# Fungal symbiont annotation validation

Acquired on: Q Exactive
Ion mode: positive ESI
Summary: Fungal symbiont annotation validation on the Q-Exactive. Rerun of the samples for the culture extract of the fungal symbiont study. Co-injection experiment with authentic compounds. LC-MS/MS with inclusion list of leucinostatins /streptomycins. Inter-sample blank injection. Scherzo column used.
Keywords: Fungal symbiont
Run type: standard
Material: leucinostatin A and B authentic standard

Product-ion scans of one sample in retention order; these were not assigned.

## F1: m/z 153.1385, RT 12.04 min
m/z (Th), INTENSITY [%]
153.138, 100.0
89.002, 40.6
98.007, 25.8
88.004, 10.0
100.014, 9.4
101.011, 7.8
112.018, 7.5
117.959, 7.2
135.970, 5.8
97.010, 4.5
140.975, 3.9
71.940, 3.1
79.997, 2.9
118.967, 1.9
109.019, 1.8
112.967, 1.8
133.974, 1.8
148.977, 1.8
115.964, 1.7
111.020, 1.4
111.968, 1.4
71.930, 1.3
90.001, 1.3
130.977, 1.2

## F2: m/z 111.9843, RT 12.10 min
m/z (Th), INTENSITY [%]
89.002, 100.0
98.007, 47.8
88.004, 10.3
97.009, 5.3

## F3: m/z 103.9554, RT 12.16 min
m/z (Th), INTENSITY [%]
81.015, 100.0
90.020, 37.7
97.008, 26.0
86.931, 20.9

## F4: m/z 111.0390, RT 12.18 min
m/z (Th), INTENSITY [%]
88.004, 100.0
97.009, 45.2
89.002, 5.7

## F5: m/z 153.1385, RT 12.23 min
m/z (Th), INTENSITY [%]
153.138, 100.0
89.002, 47.2
98.007, 23.5
100.014, 9.8
88.004, 9.8
112.018, 8.1
117.959, 7.8
101.011, 6.9
97.009, 6.3
135.970, 4.9
140.975, 2.8
71.941, 2.8
79.996, 2.7
115.964, 2.1
118.968, 1.9
109.020, 1.9
112.967, 1.8
90.001, 1.6
111.020, 1.6

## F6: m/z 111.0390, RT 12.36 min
m/z (Th), INTENSITY [%]
88.004, 100.0
97.010, 46.3
89.002, 5.3

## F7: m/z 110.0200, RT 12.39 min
m/z (Th), INTENSITY [%]
87.004, 100.0
77.999, 11.9
74.998, 8.5
96.009, 8.0
88.004, 7.9
90.948, 4.3
71.941, 4.2
72.937, 4.0
98.014, 3.6
97.010, 3.6

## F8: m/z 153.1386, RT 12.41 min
m/z (Th), INTENSITY [%]
153.139, 100.0
89.002, 39.7
98.007, 22.0
88.004, 7.8
117.959, 7.6
100.014, 6.6
112.018, 5.9
101.011, 5.6
135.970, 5.1
97.010, 3.6
140.975, 3.4
71.940, 2.5
115.964, 2.0
79.997, 1.8
118.967, 1.8
112.967, 1.7
133.975, 1.6

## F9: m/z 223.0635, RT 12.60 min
m/z (Th), INTENSITY [%]
155.974, 100.0
223.064, 94.6
158.973, 60.8
112.967, 56.3

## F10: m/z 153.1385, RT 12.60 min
m/z (Th), INTENSITY [%]
153.139, 100.0
89.002, 31.4
98.007, 20.0
88.004, 6.9
117.959, 6.8
100.014, 5.4
135.970, 3.9
97.010, 3.8
112.018, 2.9
101.011, 2.7
140.975, 2.2
115.964, 1.6
118.967, 1.6
90.001, 1.4
71.940, 1.4
111.080, 1.4
130.977, 1.2
112.967, 1.2
79.997, 1.1
133.975, 1.0
107.012, 1.0

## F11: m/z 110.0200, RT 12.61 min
m/z (Th), INTENSITY [%]
87.004, 100.0
77.999, 10.8
96.009, 9.3
74.998, 8.6
88.004, 5.8
90.948, 5.0
97.010, 3.1

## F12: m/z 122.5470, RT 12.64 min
m/z (Th), INTENSITY [%]
79.018, 100.0
88.023, 38.3
70.013, 22.3
81.070, 3.3
79.054, 3.2

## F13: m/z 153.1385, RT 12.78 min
m/z (Th), INTENSITY [%]
153.138, 100.0
89.002, 34.9
98.007, 19.0
100.014, 7.6
88.004, 6.9
117.959, 6.9
112.018, 6.6
101.011, 4.9
135.970, 4.2
97.009, 3.9
140.975, 2.7
115.964, 1.8
79.996, 1.6
118.967, 1.4
133.974, 1.4
109.019, 1.2
90.001, 1.1

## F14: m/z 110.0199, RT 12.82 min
m/z (Th), INTENSITY [%]
87.004, 100.0
77.999, 14.8
96.009, 7.7
74.998, 7.3
88.004, 4.9
72.937, 3.6
90.948, 3.6

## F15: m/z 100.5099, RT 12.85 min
m/z (Th), INTENSITY [%]
83.086, 100.0
72.081, 24.4
84.089, 8.4
82.064, 5.5

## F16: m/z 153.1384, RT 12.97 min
m/z (Th), INTENSITY [%]
153.139, 100.0
89.002, 19.4
98.007, 12.5
88.004, 4.4
117.959, 3.7
100.014, 3.6
112.018, 3.1
101.011, 2.7
135.970, 2.1
97.009, 1.9
140.975, 1.3
118.968, 1.3
79.997, 1.3
115.964, 1.0
71.940, 0.9
111.080, 0.7
109.019, 0.7
110.016, 0.7

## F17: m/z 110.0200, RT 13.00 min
m/z (Th), INTENSITY [%]
87.004, 100.0
77.999, 14.0
96.009, 8.6
74.998, 4.5
90.948, 4.5
88.004, 4.0
72.937, 3.7

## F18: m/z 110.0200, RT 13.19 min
m/z (Th), INTENSITY [%]
87.004, 100.0
77.999, 13.5
96.009, 8.6
90.948, 4.9
88.004, 4.6
72.937, 4.2

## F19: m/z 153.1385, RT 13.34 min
m/z (Th), INTENSITY [%]
153.139, 100.0
89.002, 12.5
98.007, 6.2
117.959, 2.5
88.004, 2.3
100.014, 2.3
112.018, 2.0
101.011, 1.6
135.970, 1.5
97.010, 1.2
79.997, 0.9
140.975, 0.8
125.108, 0.7
115.964, 0.6
109.019, 0.6
96.081, 0.6
118.967, 0.5
111.081, 0.5

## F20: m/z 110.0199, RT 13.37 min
m/z (Th), INTENSITY [%]
87.004, 100.0
77.999, 10.2
96.009, 10.1
90.948, 4.3
72.937, 3.6
88.004, 3.1

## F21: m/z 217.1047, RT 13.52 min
m/z (Th), INTENSITY [%]
217.104, 100.0
80.948, 50.5
90.977, 13.2
107.967, 3.5
159.860, 3.3
184.830, 3.0

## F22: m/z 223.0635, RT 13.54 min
m/z (Th), INTENSITY [%]
223.064, 100.0
99.500, 57.6
194.625, 55.7
152.570, 54.4
158.248, 52.7
212.114, 52.6
96.337, 45.5
83.012, 43.1

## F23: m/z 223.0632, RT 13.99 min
m/z (Th), INTENSITY [%]
223.063, 100.0
191.180, 47.1
97.085, 42.6
192.972, 41.8

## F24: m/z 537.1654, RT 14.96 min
m/z (Th), INTENSITY [%]
282.279, 100.0
281.295, 27.6
299.305, 20.8

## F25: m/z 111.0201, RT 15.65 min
m/z (Th), INTENSITY [%]
88.004, 100.0
97.010, 45.0
77.092, 5.1

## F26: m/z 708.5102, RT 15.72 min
m/z (Th), INTENSITY [%]
495.265, 100.0
327.078, 60.8
439.204, 59.7
607.391, 55.1
383.140, 45.7
551.327, 43.3
663.453, 41.2
496.268, 10.2
251.046, 6.7
609.398, 6.7
608.395, 6.4
553.336, 5.8
440.204, 5.0
384.143, 5.0
441.211, 4.6
497.275, 4.3
552.325, 3.6
328.080, 3.0

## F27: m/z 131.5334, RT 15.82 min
m/z (Th), INTENSITY [%]
88.004, 100.0
73.029, 54.2
97.010, 45.1
121.966, 24.9
115.964, 20.6
89.002, 5.4
116.972, 3.4
111.020, 3.3

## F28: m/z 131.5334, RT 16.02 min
m/z (Th), INTENSITY [%]
88.004, 100.0
73.029, 72.0
97.010, 61.0
121.966, 31.3
115.964, 24.0
116.972, 6.5
89.002, 4.5
111.020, 4.4
106.015, 3.1

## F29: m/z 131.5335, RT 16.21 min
m/z (Th), INTENSITY [%]
88.004, 100.0
73.029, 72.8
97.010, 48.6
121.966, 32.8
115.964, 22.6
116.972, 7.7
89.002, 4.2
103.955, 4.1
111.020, 3.2

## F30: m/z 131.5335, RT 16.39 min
m/z (Th), INTENSITY [%]
88.004, 100.0
73.029, 72.5
97.009, 57.5
121.966, 30.4
115.964, 21.3
116.972, 7.0
89.002, 4.5
106.015, 4.3
111.020, 4.0

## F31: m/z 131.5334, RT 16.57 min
m/z (Th), INTENSITY [%]
73.029, 100.0
88.004, 83.9
97.010, 51.5
121.966, 32.3
115.964, 22.2
116.972, 6.2
89.002, 5.0
111.020, 3.7
103.956, 3.6
74.097, 3.4
106.015, 3.0

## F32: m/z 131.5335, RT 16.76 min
m/z (Th), INTENSITY [%]
73.029, 100.0
88.004, 92.9
97.010, 53.0
121.966, 40.1
115.964, 23.1
116.972, 5.0
74.097, 4.2
103.956, 4.2
106.015, 3.7
89.002, 3.1

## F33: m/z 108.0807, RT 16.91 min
m/z (Th), INTENSITY [%]
108.081, 100.0
85.007, 89.4
86.006, 20.8
94.012, 6.4
76.002, 4.6
77.001, 3.9

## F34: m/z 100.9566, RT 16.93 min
m/z (Th), INTENSITY [%]
89.002, 100.0
98.007, 56.6
79.018, 21.2
90.001, 19.2
99.006, 9.8
88.023, 8.9
72.937, 8.1
90.948, 7.2
70.013, 6.8
86.004, 5.0
84.044, 4.6
96.007, 3.2
76.933, 3.2
87.001, 3.0

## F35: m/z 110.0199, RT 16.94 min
m/z (Th), INTENSITY [%]
87.004, 100.0
77.999, 26.1
72.937, 7.3
90.948, 4.4
96.009, 3.5

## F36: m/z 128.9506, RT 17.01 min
m/z (Th), INTENSITY [%]
86.006, 100.0
85.007, 64.0
111.968, 31.7
122.019, 15.3
77.001, 14.3
123.966, 11.5
105.955, 9.4
95.012, 7.0
94.012, 6.0
118.967, 5.2
70.942, 3.8
88.952, 3.6
87.945, 3.3

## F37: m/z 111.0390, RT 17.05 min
m/z (Th), INTENSITY [%]
88.004, 100.0
97.009, 36.5
87.004, 27.2
89.002, 5.9
77.999, 5.3
70.942, 4.0
78.999, 3.3
90.948, 3.0

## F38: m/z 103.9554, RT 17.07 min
m/z (Th), INTENSITY [%]
97.008, 100.0
81.014, 17.9
78.997, 16.3
90.020, 7.6
99.003, 7.5
72.009, 4.9

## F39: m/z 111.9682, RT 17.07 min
m/z (Th), INTENSITY [%]
89.002, 100.0
98.007, 44.7
70.942, 36.1
88.952, 29.0
106.963, 9.6
88.004, 9.1
71.930, 7.2
111.968, 6.4
97.009, 4.1

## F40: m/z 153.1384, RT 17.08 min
m/z (Th), INTENSITY [%]
153.138, 100.0
111.968, 53.0
70.942, 38.1
129.979, 32.9
148.977, 27.5
88.952, 27.3
71.930, 22.0
89.002, 18.4
130.966, 11.9
98.007, 11.8
106.963, 8.9
71.940, 7.2
72.937, 6.4
90.948, 4.5
100.014, 4.2
112.966, 4.0
117.959, 3.4
88.004, 3.3
130.977, 3.1
101.012, 3.0
97.009, 2.3
112.018, 2.3
135.970, 2.2
89.951, 2.1
108.958, 2.0

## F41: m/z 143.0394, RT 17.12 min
m/z (Th), INTENSITY [%]
79.018, 100.0
88.023, 35.6
70.013, 19.8
120.023, 15.9
97.008, 6.5

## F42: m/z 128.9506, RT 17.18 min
m/z (Th), INTENSITY [%]
86.006, 100.0
85.007, 44.9
123.966, 38.7
111.968, 34.4
105.955, 27.0
122.019, 21.2
77.001, 14.0
87.945, 11.1
95.011, 9.4
88.952, 7.9
70.942, 7.4
94.012, 6.6
118.967, 3.9

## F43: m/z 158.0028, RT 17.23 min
m/z (Th), INTENSITY [%]
125.002, 100.0
97.008, 56.2
146.961, 48.6
128.951, 44.6
106.992, 34.4
135.945, 21.1
153.956, 20.8
90.948, 16.1
125.961, 15.8
72.937, 15.1
107.950, 9.4
78.997, 9.3
88.968, 8.8
108.958, 6.5
71.929, 5.5
134.972, 4.8
89.940, 4.2
148.018, 4.0
117.959, 4.0
123.945, 3.5
113.964, 3.5
102.091, 3.3
105.935, 3.2
115.964, 3.1

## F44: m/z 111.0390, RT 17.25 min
m/z (Th), INTENSITY [%]
88.004, 100.0
97.009, 44.3
87.004, 32.7
77.999, 5.7
89.002, 5.5
70.942, 5.1
88.952, 4.0
90.948, 3.3
72.937, 3.0

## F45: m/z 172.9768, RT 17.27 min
m/z (Th), INTENSITY [%]
150.014, 100.0
122.019, 99.9
149.979, 28.2
148.977, 25.9
99.003, 24.7
132.003, 21.8
125.961, 20.2
128.951, 17.7
107.950, 16.9
146.961, 16.2
130.966, 12.3
131.968, 10.9
126.961, 8.3
71.930, 7.9
89.940, 7.2
123.945, 6.8
149.940, 6.3
108.951, 6.0
90.948, 5.9
97.008, 5.5
105.935, 5.5
72.937, 5.1
90.903, 4.5
90.940, 4.3
104.008, 3.8
113.964, 3.8
80.993, 3.1
72.930, 3.1

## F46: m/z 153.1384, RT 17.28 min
m/z (Th), INTENSITY [%]
153.138, 100.0
111.968, 31.1
148.977, 25.4
70.942, 25.2
129.979, 22.3
71.930, 20.1
88.952, 15.2
89.002, 12.2
130.967, 12.0
98.007, 6.4
72.937, 5.6
106.963, 5.4
71.940, 4.1
90.948, 3.6
112.966, 3.3
88.004, 2.5
117.959, 2.0
130.977, 2.0
125.961, 1.9
135.970, 1.8
101.011, 1.7
100.014, 1.6
97.009, 1.4
112.018, 1.2
130.016, 1.1
89.940, 1.1
109.958, 1.1
140.975, 1.0

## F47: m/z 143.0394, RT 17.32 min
m/z (Th), INTENSITY [%]
79.018, 100.0
88.023, 40.1
120.024, 29.6
70.013, 19.3
97.008, 12.2

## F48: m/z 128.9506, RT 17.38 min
m/z (Th), INTENSITY [%]
86.006, 100.0
85.007, 75.8
123.966, 62.9
105.955, 43.1
111.968, 36.4
122.019, 33.6
87.945, 18.1
77.001, 15.9
70.942, 13.3
88.952, 9.2
95.012, 6.5
106.963, 5.4
94.012, 5.3
97.008, 4.9
95.031, 4.1
71.930, 3.5
79.018, 3.1

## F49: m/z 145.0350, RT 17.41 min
m/z (Th), INTENSITY [%]
121.966, 100.0
122.019, 97.9
97.008, 15.5
103.955, 6.7
145.035, 3.5

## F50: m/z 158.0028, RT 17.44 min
m/z (Th), INTENSITY [%]
125.002, 100.0
97.008, 68.3
106.992, 34.6
146.961, 30.0
128.951, 29.9
135.945, 17.2
153.956, 14.9
125.961, 12.8
90.948, 12.6
72.937, 11.7
78.997, 11.5
107.950, 6.2
88.968, 5.4
108.958, 5.1
148.018, 4.1
123.945, 3.6
102.091, 3.1

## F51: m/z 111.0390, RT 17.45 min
m/z (Th), INTENSITY [%]
88.004, 100.0
97.009, 45.8
87.004, 29.5
89.002, 5.7
70.942, 4.7
88.952, 4.1
77.999, 4.1
99.013, 3.3
